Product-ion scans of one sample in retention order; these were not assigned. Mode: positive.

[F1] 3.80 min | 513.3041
80.0542 (12.5);
87.0383 (11.9);
89.0578 (93.8);
102.0655 (16.5);
124.0765 (16.2);
125.0987 (7.4);
133.0838 (100.0);
135.0930 (5.5);
144.0764 (18.0);
146.0927 (34.3);
155.0972 (45.2);
166.0903 (6.7);
168.1041 (17.0);
177.1116 (49.0);
188.1019 (20.3);
210.1153 (5.6);
215.1283 (51.2);
216.1289 (5.6);
221.1393 (17.6);
243.1464 (11.0);
279.8174 (10.9);
303.1813 (5.7);
379.4592 (5.7);
393.2102 (6.3);
479.2749 (10.3);
497.2926 (11.9);
511.2767 (13.3);
511.6093 (11.4)

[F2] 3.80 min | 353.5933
78.0328 (6.6);
106.0276 (41.8);
107.0316 (2.1);
124.0376 (100.0);
125.0410 (3.2)

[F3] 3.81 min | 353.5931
78.0322 (6.3);
106.0270 (47.3);
107.0306 (2.9);
124.0377 (100.0);
125.0421 (7.0);
185.0676 (2.5)

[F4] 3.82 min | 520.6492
80.0536 (19.9);
87.0408 (13.6);
89.0582 (78.8);
90.0626 (9.7);
102.0668 (27.6);
111.0737 (7.5);
124.0818 (28.8);
131.0678 (6.6);
133.0839 (100.0);
134.0865 (10.8);
144.0771 (6.6);
146.0929 (25.5);
155.0767 (5.2);
155.0987 (20.5);
166.0867 (11.7);
168.1070 (10.9);
175.0911 (6.5);
177.1119 (65.8);
178.1107 (4.3);
188.1076 (6.5);
199.1247 (26.1);
210.1107 (5.5);
221.1396 (14.4);
222.1402 (4.4);
243.1528 (6.9);
283.1735 (4.5);
518.2787 (6.9);
518.9754 (4.5)

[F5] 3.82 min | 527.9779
80.0532 (7.3);
89.0575 (100.0);
102.0659 (17.0);
124.0358 (5.5);
124.0798 (11.4);
133.0840 (88.8);
134.0845 (5.2);
144.0759 (22.5);
146.0937 (14.5);
155.0961 (14.5);
166.0883 (20.0);
168.1066 (7.8);
173.0810 (5.1);
177.1115 (50.4);
188.0979 (15.9);
195.0930 (5.2);
199.1228 (20.1);
210.1151 (22.2);
215.1280 (15.4);
221.1357 (22.4);
222.1387 (4.9);
232.1276 (10.2);
243.1409 (12.2);
265.1622 (8.1);
284.8088 (4.9);
525.2802 (8.7);
525.9508 (12.3);
526.2880 (11.4)

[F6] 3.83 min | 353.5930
78.0330 (8.6);
106.0273 (57.1);
107.0285 (4.9);
124.0379 (100.0);
125.0421 (5.8);
229.0570 (2.9)

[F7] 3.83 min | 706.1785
78.0318 (12.0);
105.9943 (2.1);
106.0269 (41.4);
107.0303 (5.2);
124.0370 (19.6);
146.0804 (1.8);
173.0790 (1.8);
183.1035 (2.1);
185.0666 (3.3);
188.1043 (4.1);
199.1324 (1.8);
210.1067 (2.1);
229.0636 (5.9);
232.0587 (2.5);
246.0966 (1.8);
275.1417 (2.8);
283.1411 (2.5);
303.1573 (2.9);
329.0624 (2.1);
337.0783 (4.0);
460.1113 (4.5);
461.1303 (2.0);
499.3235 (1.8);
553.2806 (2.7);
556.4713 (2.3);
583.1458 (14.7);
600.7904 (1.8);
706.1782 (100.0)

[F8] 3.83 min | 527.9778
80.0538 (7.4);
89.0584 (100.0);
102.0652 (16.8);
124.0798 (18.4);
133.0856 (98.8);
134.1114 (5.8);
144.0759 (25.2);
146.0939 (12.0);
155.0969 (8.9);
166.0892 (22.4);
168.1056 (16.6);
177.1117 (27.8);
188.1035 (30.4);
195.0924 (8.5);
199.1233 (30.5);
210.1138 (10.6);
221.1376 (9.2);
230.8478 (6.7);
232.1271 (8.1);
243.1118 (9.3);
243.1479 (14.2);
254.1400 (13.5);
265.1652 (12.2);
287.1738 (6.7);
349.1791 (6.1);
441.2826 (5.8);
511.2733 (6.2);
519.3132 (9.4)

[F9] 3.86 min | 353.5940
78.0331 (5.1);
106.0273 (56.9);
107.0292 (2.1);
124.0377 (100.0);
125.0416 (5.6);
229.0583 (4.0)

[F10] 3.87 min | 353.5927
78.0320 (3.3);
80.0492 (3.2);
106.0269 (46.9);
107.0301 (5.8);
124.0376 (100.0);
125.0423 (7.0);
229.0586 (3.2)

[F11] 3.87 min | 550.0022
80.0525 (7.5);
87.0426 (25.7);
88.0402 (6.8);
89.0574 (77.1);
102.0647 (21.3);
113.0536 (8.4);
124.0778 (24.8);
131.0692 (8.9);
133.0845 (100.0);
135.0904 (7.9);
146.0918 (20.6);
155.0984 (47.5);
164.1031 (8.7);
166.0897 (7.2);
168.1056 (8.0);
177.1112 (81.1);
188.1084 (8.0);
195.0960 (6.9);
199.1225 (31.0);
221.1365 (29.6);
243.1505 (9.3);
276.1547 (9.6);
287.1863 (8.3);
331.1708 (7.9);
397.2401 (8.4);
547.3237 (10.3);
547.6204 (8.7);
548.3655 (6.9)

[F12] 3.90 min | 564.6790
86.9975 (7.9);
87.0415 (16.7);
89.0585 (76.5);
102.0665 (31.4);
111.0741 (26.3);
117.0901 (8.5);
124.0812 (42.1);
133.0848 (100.0);
144.0771 (9.4);
146.0944 (28.6);
155.0974 (49.4);
159.0964 (9.0);
166.0884 (17.1);
175.1020 (7.7);
177.1113 (85.9);
188.0995 (23.5);
193.1049 (8.1);
199.1230 (32.7);
221.1404 (38.7);
243.1469 (13.9);
256.1746 (8.1);
265.1679 (7.7);
279.1539 (9.2);
309.1960 (7.5);
316.0234 (7.5);
376.2033 (7.7);
539.0822 (16.5);
562.9698 (12.2)

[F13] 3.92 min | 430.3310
83.0459 (2.8);
93.0686 (2.7);
117.0967 (3.3);
128.0682 (10.3);
129.0751 (3.8);
136.1172 (2.2);
141.1213 (2.2);
147.1203 (3.4);
148.1182 (3.0);
149.1274 (3.0);
152.0741 (2.3);
156.9948 (2.1);
211.1422 (4.9);
218.1180 (2.3);
232.1390 (3.0);
260.0879 (2.1);
273.2144 (2.7);
274.0685 (2.8);
290.1150 (2.2);
295.2070 (4.2);
302.1338 (2.3);
314.1424 (2.7);
330.2176 (2.5);
356.1887 (2.3);
410.1830 (2.8);
428.1794 (2.1);
428.3157 (5.2);
430.3334 (100.0)

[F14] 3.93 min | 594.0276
80.0534 (25.4);
87.0408 (10.2);
89.0585 (56.6);
102.0663 (41.3);
124.0805 (23.9);
131.0677 (7.2);
133.0851 (100.0);
146.0912 (17.2);
155.0980 (24.5);
177.1122 (43.6);
178.1136 (10.6);
186.1114 (9.8);
199.1224 (42.1);
210.1143 (12.0);
215.0762 (6.8);
221.1392 (40.6);
243.1464 (16.1);
254.1510 (6.5);
257.8138 (6.3);
309.1961 (7.2);
327.2014 (8.0);
381.2247 (7.3);
419.2355 (7.5);
467.2342 (6.7);
510.5891 (7.8);
590.6511 (7.2);
591.3737 (7.6);
592.3558 (7.2)

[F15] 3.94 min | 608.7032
80.0538 (18.2);
87.0413 (7.8);
89.0573 (100.0);
102.0651 (39.4);
124.0786 (39.5);
133.0849 (98.8);
134.0897 (12.4);
135.0853 (9.7);
146.0946 (10.9);
155.0992 (26.2);
177.1113 (55.4);
180.1002 (42.7);
189.0440 (8.3);
190.1286 (8.5);
199.1234 (41.9);
219.1163 (8.7);
221.1387 (27.2);
222.1387 (8.2);
233.7908 (10.2);
243.1479 (10.7);
265.1110 (18.6);
265.1631 (9.4);
303.1316 (30.2);
303.1663 (8.2);
315.1385 (10.9);
411.2003 (8.7);
605.6780 (8.3);
606.3405 (9.0)

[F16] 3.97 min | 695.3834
87.0431 (1.4);
132.0630 (1.4);
133.0842 (4.7);
179.9819 (1.4);
188.1025 (4.4);
215.1272 (2.9);
222.0643 (1.4);
229.0668 (1.6);
231.1499 (1.6);
253.0520 (1.4);
291.0972 (1.4);
335.8456 (1.5);
388.1977 (1.5);
434.3159 (1.9);
507.2907 (3.5);
522.5579 (1.7);
557.1617 (1.3);
561.2979 (1.2);
633.6147 (1.2);
634.0615 (1.4);
648.6751 (1.4);
651.1852 (1.3);
678.9606 (1.3);
690.9190 (1.3);
692.4330 (1.9);
693.1324 (1.4);
693.4462 (1.6);
695.3834 (100.0)

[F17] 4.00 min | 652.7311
80.0529 (9.0);
89.0573 (52.8);
102.0640 (9.2);
120.0763 (8.7);
131.0673 (17.7);
133.0836 (100.0);
144.0750 (9.5);
155.0918 (8.5);
166.0847 (12.0);
177.1096 (37.9);
178.1095 (13.3);
190.1183 (8.5);
206.1143 (13.1);
221.1396 (13.3);
243.1481 (10.8);
265.1648 (8.7);
285.1352 (9.5);
295.1339 (9.2);
301.8455 (9.2);
302.1802 (11.0);
393.2185 (9.7);
397.2496 (8.5);
415.6513 (9.2);
461.3143 (8.7);
501.2680 (9.0);
615.3604 (9.0);
650.0137 (11.3);
650.8512 (9.0)

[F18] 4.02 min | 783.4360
125.0556 (1.7);
133.0834 (3.5);
155.0702 (2.9);
215.1305 (2.3);
216.1305 (3.7);
233.0619 (2.5);
239.1649 (2.5);
263.2274 (1.6);
268.9087 (1.7);
357.2593 (1.9);
539.1881 (1.7);
557.2401 (1.8);
561.2746 (2.0);
566.2640 (1.7);
587.6293 (2.0);
605.4899 (1.8);
611.7791 (1.7);
634.5752 (1.9);
661.4124 (2.1);
693.6965 (1.7);
745.4359 (2.0);
764.3711 (1.9);
779.4821 (4.7);
779.9449 (2.3);
780.4409 (2.1);
780.4902 (3.1);
781.4498 (3.4);
783.4367 (100.0)

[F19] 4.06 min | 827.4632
125.0967 (4.3);
133.0815 (3.4);
155.0689 (9.1);
177.1109 (3.6);
178.0961 (3.8);
241.0103 (4.8);
250.1532 (3.3);
256.0715 (4.0);
335.2281 (3.1);
336.2087 (4.8);
354.0478 (4.9);
362.2221 (3.1);
381.1871 (4.5);
421.2220 (3.5);
431.2717 (4.0);
449.1263 (3.8);
489.3001 (4.1);
516.2137 (4.6);
588.2471 (3.4);
617.2468 (3.1);
665.2949 (3.1);
748.0917 (3.4);
780.2714 (3.1);
797.2348 (3.4);
810.8160 (4.3);
823.4848 (3.6);
824.5298 (4.4);
827.4614 (100.0)

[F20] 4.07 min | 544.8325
80.0531 (27.9);
89.0585 (74.9);
102.0648 (27.7);
115.0768 (7.7);
124.0791 (28.2);
131.0703 (26.0);
133.0865 (100.0);
144.0778 (18.1);
146.0852 (8.9);
155.0954 (7.7);
157.1358 (7.5);
177.1108 (74.7);
178.1136 (7.5);
196.0788 (7.7);
199.1101 (10.6);
199.1289 (10.8);
201.1082 (8.0);
228.1284 (8.2);
248.7927 (8.2);
265.1641 (20.0);
270.8335 (8.5);
314.8677 (8.0);
327.1915 (10.3);
397.2451 (8.0);
484.0267 (11.7);
514.5452 (9.6);
540.8461 (8.5);
543.3134 (8.5)

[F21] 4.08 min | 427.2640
89.0592 (8.9);
117.0880 (15.5);
118.0912 (2.9);
121.0742 (3.0);
145.1001 (3.5);
155.1755 (3.0);
158.8288 (3.3);
161.1262 (5.1);
164.1177 (3.0);
177.1049 (3.1);
187.1133 (3.0);
198.1237 (3.3);
209.1258 (3.3);
217.1070 (3.3);
233.1782 (5.3);
305.1291 (3.2);
323.7921 (3.0);
351.2488 (3.2);
365.1597 (13.7);
379.8157 (3.3);
398.1585 (4.9);
410.1819 (3.0);
423.8980 (3.9);
424.2795 (8.1);
425.1794 (73.4);
425.2298 (7.8);
425.2911 (17.7);
427.2640 (100.0)

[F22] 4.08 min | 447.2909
111.1165 (2.9);
125.0980 (6.5);
128.0681 (5.4);
133.0848 (5.0);
147.1172 (3.5);
156.1002 (4.3);
159.1144 (4.5);
161.1265 (3.7);
195.0584 (2.9);
199.0980 (3.0);
209.1123 (3.0);
215.1275 (4.7);
255.2030 (4.4);
271.2079 (6.4);
335.0961 (3.0);
337.2617 (3.0);
343.4197 (3.0);
351.1976 (3.0);
354.3510 (3.3);
383.1249 (4.3);
385.2301 (3.5);
410.3052 (3.0);
428.3163 (100.0);
429.3199 (35.7);
430.3349 (33.0);
431.3272 (6.5);
445.2199 (3.1);
447.2930 (95.9)

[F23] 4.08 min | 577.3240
87.0420 (7.0);
89.0567 (14.7);
121.1032 (8.0);
131.0491 (7.1);
133.0858 (11.8);
144.0732 (6.1);
146.0943 (8.3);
151.1093 (5.8);
166.0858 (5.6);
168.1066 (5.5);
175.0833 (5.9);
177.1144 (17.0);
189.1128 (5.5);
254.1442 (5.6);
258.8204 (6.8);
265.1679 (5.9);
309.1610 (5.9);
324.1723 (6.4);
350.9597 (5.6);
441.3645 (5.9);
451.2929 (7.1);
487.3035 (6.7);
514.3797 (5.5);
569.5953 (7.9);
573.3349 (5.9);
575.3093 (10.5);
575.3605 (7.7);
577.3229 (100.0)

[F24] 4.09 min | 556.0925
89.0570 (72.5);
102.0703 (27.5);
124.0776 (24.0);
133.0837 (100.0);
134.0907 (11.4);
134.0995 (14.0);
144.0765 (10.8);
146.0922 (18.4);
155.1009 (36.0);
159.1024 (12.3);
161.1118 (12.9);
168.1034 (19.6);
177.1127 (66.9);
199.1311 (15.5);
221.1376 (17.2);
229.1427 (20.2);
237.0453 (11.7);
243.1504 (17.2);
248.0964 (11.7);
284.1405 (9.9);
299.1149 (10.8);
309.1884 (12.3);
331.0366 (12.0);
353.1930 (11.1);
363.1049 (14.3);
458.2476 (9.6);
505.3466 (9.9);
529.1974 (9.9)

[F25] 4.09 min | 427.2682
87.0391 (2.0);
117.0895 (2.0);
118.0928 (3.3);
129.0722 (2.3);
143.0864 (2.3);
155.0708 (1.9);
161.1319 (1.9);
163.1065 (1.9);
175.1344 (3.4);
191.1273 (2.0);
203.1527 (2.8);
253.0950 (2.2);
283.1588 (2.6);
295.1635 (2.8);
305.1281 (2.1);
306.1381 (2.1);
308.1522 (2.7);
309.1236 (2.0);
342.1792 (2.0);
346.2141 (2.5);
359.1529 (2.0);
369.8523 (2.1);
407.2357 (2.3);
424.2896 (5.7);
425.1766 (44.1);
425.2390 (7.0);
425.2916 (11.3);
427.2656 (100.0)

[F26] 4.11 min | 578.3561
80.0549 (16.5);
89.0577 (88.5);
102.0659 (23.9);
124.0794 (18.6);
131.0825 (9.2);
133.0858 (100.0);
134.0912 (12.7);
144.0753 (25.7);
146.0887 (43.5);
155.0980 (41.5);
177.1104 (17.1);
221.1159 (15.8);
232.1006 (8.4);
239.1524 (13.7);
243.1534 (15.8);
278.1392 (8.4);
284.1465 (9.7);
291.1565 (9.2);
355.2268 (9.9);
397.0276 (10.2);
397.2565 (9.2);
476.5588 (10.2);
537.2567 (9.2);
547.3203 (10.7);
575.2795 (8.4);
575.3358 (12.7);
576.3073 (10.7);
578.3521 (20.4)

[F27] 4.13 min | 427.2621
137.1302 (5.9);
145.0973 (7.5);
152.0573 (8.1);
172.1245 (6.2);
179.1111 (11.0);
187.1274 (6.4);
187.9965 (6.8);
233.0722 (6.4);
250.1082 (6.6);
305.1330 (9.4);
324.1309 (7.7);
327.1716 (6.8);
348.2682 (9.9);
350.2590 (7.3);
365.1585 (8.1);
365.1958 (6.4);
366.1576 (9.0);
369.7141 (7.0);
370.2823 (10.5);
374.1782 (7.0);
393.2295 (6.2);
409.2603 (6.8);
424.2839 (21.8);
425.1711 (12.5);
425.2095 (7.9);
425.2934 (22.4);
425.7353 (7.0);
427.2604 (100.0)

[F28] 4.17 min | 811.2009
78.0326 (3.8);
106.0271 (58.1);
107.0258 (2.7);
124.0382 (7.0);
125.0387 (1.7);
185.0695 (2.1);
229.0596 (7.3);
337.0756 (1.3);
442.1098 (2.1);
460.1137 (3.5);
461.1172 (1.7);
565.1392 (1.2);
688.1726 (3.8);
811.2005 (100.0)

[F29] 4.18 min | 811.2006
78.0323 (7.5);
106.0272 (45.7);
107.0305 (4.2);
124.0378 (5.8);
185.0683 (1.6);
229.0597 (7.1);
230.0634 (1.1);
337.0809 (1.2);
442.1017 (1.1);
460.1136 (4.1);
461.1153 (1.0);
688.1680 (3.8);
689.1713 (1.5);
811.2012 (100.0)

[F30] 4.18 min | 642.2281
89.0587 (2.1);
106.0274 (23.6);
124.0377 (48.4);
125.0402 (4.2);
133.0842 (2.4);
229.0605 (3.9);
357.2762 (8.9);
358.2817 (3.1);
406.1031 (100.0);
407.1029 (9.6);
460.1109 (2.1)

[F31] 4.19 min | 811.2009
78.0325 (7.4);
106.0272 (47.9);
107.0306 (2.8);
124.0383 (5.6);
185.0707 (1.3);
229.0601 (7.3);
230.0638 (1.1);
337.0818 (1.4);
442.1037 (1.3);
460.1138 (3.8);
461.1172 (1.2);
688.1693 (4.1);
689.1696 (1.6);
811.2018 (100.0)

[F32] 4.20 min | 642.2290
106.0272 (17.3);
124.0378 (34.6);
125.0406 (2.7);
357.2794 (8.1);
358.2835 (2.0);
406.1037 (100.0);
407.1074 (14.4)

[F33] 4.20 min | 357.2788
81.0695 (12.8);
95.0847 (14.3);
135.1156 (7.6);
137.0934 (8.9);
147.1138 (16.4);
148.1197 (7.5);
161.0954 (12.3);
165.0896 (5.7);
166.9843 (6.5);
171.1163 (7.0);
173.1296 (6.7);
175.1108 (7.3);
195.1308 (7.1);
215.1756 (5.7);
221.1521 (9.4);
235.1646 (7.8);
247.1678 (8.6);
259.1960 (6.2);
269.1903 (6.8);
276.1422 (8.3);
276.2082 (6.3);
282.1561 (7.8);
293.9903 (5.7);
311.1986 (11.4);
312.2019 (9.1);
337.2158 (8.9);
339.1836 (5.7);
357.2794 (100.0)

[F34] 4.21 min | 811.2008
78.0323 (6.1);
106.0271 (49.3);
107.0308 (3.7);
124.0379 (6.6);
229.0591 (7.3);
337.0809 (1.3);
460.1132 (4.3);
461.1161 (1.2);
688.1693 (3.7);
689.1722 (1.3);
811.2010 (100.0)

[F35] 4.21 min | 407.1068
78.0319 (8.1);
106.0272 (63.6);
107.0307 (5.1);
124.0378 (100.0);
125.0413 (8.6);
229.0602 (3.8);
407.1073 (12.4)

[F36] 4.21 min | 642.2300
78.0320 (2.8);
106.0271 (26.7);
107.0255 (2.0);
121.0993 (2.0);
124.0382 (43.8);
125.0412 (4.7);
133.0853 (2.3);
357.2763 (10.0);
358.2834 (3.4);
406.1039 (100.0);
407.1067 (13.4)

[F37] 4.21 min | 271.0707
78.0325 (20.7);
80.0476 (6.4);
106.0268 (74.5);
107.0305 (7.6);
123.9675 (3.0);
124.0377 (100.0);
124.0850 (4.7);
124.9683 (2.7);
125.0408 (9.0);
143.1042 (2.7);
157.1004 (2.9);
167.0361 (2.7);
168.0648 (3.4);
173.1047 (3.4);
189.0999 (3.5);
193.0497 (2.1);
195.0781 (2.5);
207.1090 (2.4);
211.0054 (2.5);
212.1324 (2.7);
213.0822 (2.9);
229.0554 (7.7);
230.0632 (3.1);
232.0388 (3.2);
242.2061 (2.5);
269.1618 (2.5);
271.0699 (3.6)

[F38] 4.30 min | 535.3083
89.0570 (2.8);
133.0831 (3.1);
137.0594 (2.3);
143.0793 (2.0);
143.1073 (3.0);
149.0971 (3.1);
177.0892 (3.0);
200.1540 (2.3);
204.0705 (2.1);
213.0963 (2.3);
218.1150 (2.4);
223.1121 (3.9);
227.1075 (2.0);
243.1428 (2.3);
273.1667 (2.8);
300.0902 (2.1);
329.1062 (2.1);
331.0139 (2.0);
376.1963 (3.9);
435.2173 (3.3);
479.1986 (3.2);
500.1689 (2.7);
517.2417 (8.7);
518.2424 (4.0);
532.3538 (2.9);
533.2460 (2.3);
533.3777 (4.2);
535.3121 (100.0)

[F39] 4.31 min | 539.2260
110.0213 (5.7);
124.0767 (4.9);
133.0854 (14.9);
134.0879 (5.4);
145.0731 (5.4);
162.0988 (3.9);
166.0531 (3.9);
166.0865 (3.9);
175.0793 (5.2);
185.0978 (3.9);
243.1609 (7.1);
247.1295 (4.7);
259.1584 (4.7);
273.2288 (4.0);
290.0941 (4.1);
291.1587 (5.4);
340.1637 (4.0);
406.6992 (4.0);
407.2789 (5.8);
426.3090 (7.5);
451.3105 (6.1);
461.1970 (4.3);
479.2051 (16.0);
505.2603 (4.3);
536.3104 (47.1);
536.7197 (9.2);
537.3105 (15.8);
539.2258 (100.0)

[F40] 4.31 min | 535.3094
90.0635 (5.0);
95.0483 (6.2);
133.0835 (10.3);
144.1060 (6.5);
151.0613 (4.2);
156.8587 (5.2);
173.0921 (5.6);
177.1122 (6.0);
188.1008 (5.0);
207.1704 (5.9);
232.9785 (4.7);
263.1472 (4.5);
292.9291 (4.5);
351.1598 (4.3);
352.1979 (6.0);
389.2919 (4.5);
417.1432 (5.1);
426.3328 (4.6);
444.3416 (4.6);
463.1666 (3.9);
479.1975 (4.8);
497.2548 (4.2);
501.3624 (4.2);
517.2418 (19.1);
532.3572 (9.3);
533.3167 (7.5);
533.3539 (7.8);
535.3130 (100.0)

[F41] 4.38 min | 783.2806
125.0227 (11.3);
149.0573 (10.1);
155.0675 (9.8);
174.0898 (11.6);
230.0782 (11.9);
239.0720 (13.1);
270.1962 (9.5);
312.0873 (13.1);
328.0822 (33.2);
329.3169 (19.6);
330.0992 (69.7);
331.0992 (11.3);
358.0909 (18.1);
359.0854 (10.1);
453.1668 (22.3);
507.2941 (9.8);
601.1978 (9.8);
625.6002 (10.4);
641.1721 (14.8);
659.2006 (10.4);
659.2289 (12.5);
660.2176 (10.1);
687.4272 (12.5);
688.4454 (11.6);
753.2806 (13.4);
780.4200 (10.1);
781.4558 (10.1);
783.2774 (100.0)

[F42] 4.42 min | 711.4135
89.0572 (7.5);
118.0264 (6.0);
133.0900 (6.2);
143.0689 (6.0);
193.0438 (5.5);
240.1121 (5.1);
272.0910 (5.5);
298.6742 (6.4);
349.1994 (6.0);
352.2061 (4.9);
379.3090 (8.0);
402.9397 (6.6);
411.0272 (5.7);
441.3089 (5.9);
475.2710 (6.0);
485.5869 (6.4);
487.0984 (5.5);
562.3000 (5.3);
627.9813 (5.1);
629.4020 (5.5);
634.3629 (5.9);
687.3919 (4.9);
694.0598 (7.1);
695.2825 (6.2);
701.3524 (6.2);
708.4623 (5.9);
709.4065 (5.7);
711.4168 (100.0)

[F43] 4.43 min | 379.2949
131.0869 (8.9);
143.0875 (4.6);
147.0796 (6.9);
151.0818 (4.9);
156.0927 (4.9);
159.1172 (4.9);
161.1263 (8.1);
173.0796 (7.5);
184.0857 (6.5);
185.0927 (5.8);
189.0858 (4.6);
191.1059 (5.1);
198.9958 (5.2);
227.1972 (4.8);
231.1727 (6.8);
245.1878 (8.4);
268.1676 (4.9);
273.1831 (6.0);
297.2569 (5.1);
319.1512 (13.2);
344.2585 (24.6);
349.6871 (6.3);
356.0552 (5.1);
361.2868 (59.3);
362.2841 (17.2);
377.2304 (12.7);
377.2812 (5.4);
379.2972 (100.0)

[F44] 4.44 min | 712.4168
133.0702 (58.6);
133.0844 (77.6);
188.1012 (48.3);
227.0776 (46.5);
233.7810 (53.5);
307.1403 (56.9);
323.0292 (55.2);
327.0398 (41.4);
337.1069 (41.4);
355.2613 (41.4);
369.1861 (44.8);
397.1893 (100.0);
397.8047 (46.5);
453.2075 (44.8);
493.7680 (44.8);
515.2877 (51.7);
527.7038 (55.2);
577.4339 (46.5);
583.2410 (53.5);
587.0787 (44.8);
597.2930 (51.7);
637.9040 (41.4);
669.1478 (50.0);
681.1780 (41.4);
682.6369 (46.5);
694.7231 (43.1);
709.3188 (44.8);
709.4133 (65.5)

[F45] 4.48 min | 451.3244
76.0387 (6.9);
119.0842 (3.7);
133.0989 (5.6);
135.1145 (9.0);
158.0813 (5.8);
161.1346 (4.4);
175.1106 (4.8);
175.1485 (4.4);
187.1448 (3.7);
189.1614 (4.9);
199.1473 (5.0);
201.1606 (3.9);
211.1492 (3.8);
213.1629 (3.7);
215.1772 (3.5);
229.1556 (5.0);
229.1909 (3.9);
243.1750 (6.6);
266.1741 (3.5);
278.1747 (3.3);
304.1902 (6.2);
321.2569 (7.1);
339.2679 (16.9);
414.2996 (100.0);
415.3033 (38.5);
416.3051 (5.7);
432.3128 (15.2);
433.3189 (4.2)

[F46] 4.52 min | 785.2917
89.0632 (8.2);
160.0752 (9.4);
166.0861 (8.3);
177.1147 (7.4);
199.1268 (9.8);
202.0842 (6.4);
230.0842 (8.7);
270.0740 (11.4);
271.0984 (6.7);
312.0864 (19.2);
328.0810 (9.8);
330.0989 (46.1);
331.1050 (13.1);
379.3074 (7.4);
386.0474 (6.4);
401.1915 (8.7);
455.1826 (8.3);
471.9410 (6.5);
505.1870 (6.4);
579.1399 (6.7);
641.3126 (8.3);
660.2125 (75.9);
660.8786 (7.3);
661.2078 (24.3);
702.5679 (6.4);
781.9496 (6.9);
783.2781 (18.9);
785.2921 (100.0)

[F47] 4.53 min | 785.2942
88.0449 (3.0);
148.1181 (4.7);
166.0834 (7.0);
246.0773 (4.3);
262.1226 (3.2);
271.0942 (8.6);
304.1151 (11.7);
312.0867 (7.0);
328.0768 (3.4);
330.0995 (38.2);
331.0985 (13.0);
332.1115 (3.3);
359.0909 (4.2);
455.1803 (4.6);
480.1281 (4.4);
481.1329 (4.2);
483.8091 (3.3);
485.0444 (3.9);
552.6682 (3.3);
600.1948 (3.1);
643.2005 (4.8);
660.2061 (44.8);
661.2132 (19.7);
662.2108 (5.5);
781.7740 (3.6);
783.2740 (5.4);
783.4969 (3.7);
785.2893 (100.0)

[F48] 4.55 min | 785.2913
120.0850 (11.2);
174.0934 (10.4);
255.1055 (10.1);
256.0562 (9.3);
269.0819 (13.0);
280.1867 (12.2);
287.1516 (8.2);
328.0811 (15.2);
329.0909 (9.0);
330.0977 (33.5);
331.0952 (17.8);
349.2342 (13.3);
389.2015 (8.2);
455.1769 (9.8);
462.1511 (8.2);
480.1211 (9.6);
493.1100 (12.0);
525.0425 (13.0);
531.2524 (8.5);
627.7239 (13.0);
660.0930 (8.8);
660.2017 (44.1);
661.2115 (36.2);
662.2121 (8.8);
667.3480 (9.6);
740.8354 (8.8);
783.3823 (10.1);
785.2925 (100.0)

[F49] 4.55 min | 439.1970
97.0633 (20.4);
113.0829 (10.3);
115.0219 (8.1);
127.1140 (8.1);
140.9948 (11.9);
155.0875 (9.7);
167.1367 (10.0);
177.1256 (21.3);
180.0955 (10.7);
185.0851 (10.3);
199.1065 (9.7);
219.1006 (9.4);
228.1070 (9.4);
253.1284 (10.3);
267.2367 (9.4);
291.1448 (8.5);
300.1642 (10.3);
317.2507 (10.7);
319.1527 (22.6);
320.1622 (13.8);
337.1611 (10.0);
375.1535 (11.0);
379.1650 (13.8);
386.0549 (11.0);
399.2609 (8.5);
419.2818 (10.3);
437.3376 (10.0);
439.1994 (100.0)

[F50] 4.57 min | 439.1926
97.0587 (7.6);
145.0689 (9.5);
154.8904 (7.1);
157.1177 (7.4);
177.1309 (9.7);
179.0054 (7.6);
182.1042 (8.7);
200.0333 (6.6);
236.0308 (8.9);
250.2092 (7.4);
261.1143 (8.2);
267.2107 (7.1);
293.1852 (9.7);
319.1233 (13.2);
319.1514 (15.8);
320.1577 (11.1);
322.3106 (7.1);
332.1678 (8.9);
357.1411 (8.9);
379.1742 (14.5);
380.1709 (10.0);
396.7188 (7.4);
405.2751 (6.8);
407.2761 (9.7);
422.7940 (7.4);
423.2239 (7.9);
437.1212 (6.8);
439.1956 (100.0)

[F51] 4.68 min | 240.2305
77.0373 (5.8);
89.0572 (6.6);
97.0976 (6.9);
159.0597 (13.5);
169.0899 (8.8);
175.0016 (8.0);
181.1581 (7.2);
184.1783 (7.2);
187.1402 (7.7);
192.9071 (4.8);
196.0687 (7.4);
208.1183 (6.6);
224.8692 (6.4);
230.1030 (8.2);
240.2327 (100.0)

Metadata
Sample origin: Homo sapiens
Acquired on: maXis
Study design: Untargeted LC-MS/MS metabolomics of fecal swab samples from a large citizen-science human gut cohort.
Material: feces
Clinical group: unhealthy (not otherwise specified)
Extract: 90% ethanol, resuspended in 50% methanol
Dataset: AmericanGut3K dataset
Tags: Fecal
